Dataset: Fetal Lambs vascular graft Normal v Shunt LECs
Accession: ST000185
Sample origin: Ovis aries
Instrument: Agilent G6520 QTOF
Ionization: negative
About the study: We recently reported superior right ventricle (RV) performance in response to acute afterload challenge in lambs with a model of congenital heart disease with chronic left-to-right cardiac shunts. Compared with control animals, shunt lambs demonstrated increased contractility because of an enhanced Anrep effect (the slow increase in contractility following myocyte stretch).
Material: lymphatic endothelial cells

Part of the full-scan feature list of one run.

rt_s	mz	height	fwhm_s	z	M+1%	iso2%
20	249.015	6.7e3	16	-	-	-
65	248.974	1.7e4	32	1	4	-
76	805.985	3.0e4	257	-	-	-
83	207.009	5.5e3	42	-	-	-
85	283.264	6.7e3	45	-	-	-
90	996.011	6.2e3	41	1	28	-
90	242.966	5.8e3	43	-	-	-
94	983.994	6.3e3	42	-	-	-
98	955.971	2.5e4	42	1	20	35
101	248.973	1.7e4	11	-	-	-
101	207.068	6.9e3	49	-	-	-
102	982.993	2.6e4	43	-	-	-
102	336.327	1.0e4	7	1	26	-
102	281.248	9.9e3	45	1	22	-
102	240.969	9.1e3	42	-	-	-
102	1015.984	8.3e3	42	-	-	-
102	279.232	6.1e3	42	-	-	-
102	217.002	5.3e3	43	-	-	-
105	201.025	5.6e3	41	-	-	-
110	175.043	1.9e4	51	1	12	7
110	982.020	1.4e4	82	-	-	-
110	763.563	5.4e3	6	1	48	-
110	761.578	5.3e3	6	1	46	-
115	966.001	1.6e5	25	-	-	-
115	188.939	1.3e4	13	-	-	-
115	122.967	6.3e3	14	-	-	-
117	141.017	5.6e3	28	-	-	-
119	763.568	5.5e3	18	1	56	-
121	215.032	6.5e3	6	-	-	-
122	367.105	2.5e4	4	-	-	-
122	369.120	2.5e4	5	1	12	-
122	368.120	7.1e3	5	-	-	-
122	366.109	5.6e3	5	-	-	-
124	181.071	4.4e4	21	1	7	-
124	113.024	7.3e3	26	-	-	-
125	316.116	7.2e3	16	1	15	-
125	580.259	5.2e3	14	1	31	-
126	179.056	2.4e5	18	1	7	-
126	239.076	2.5e4	14	1	11	-
126	161.045	1.8e4	21	1	9	-
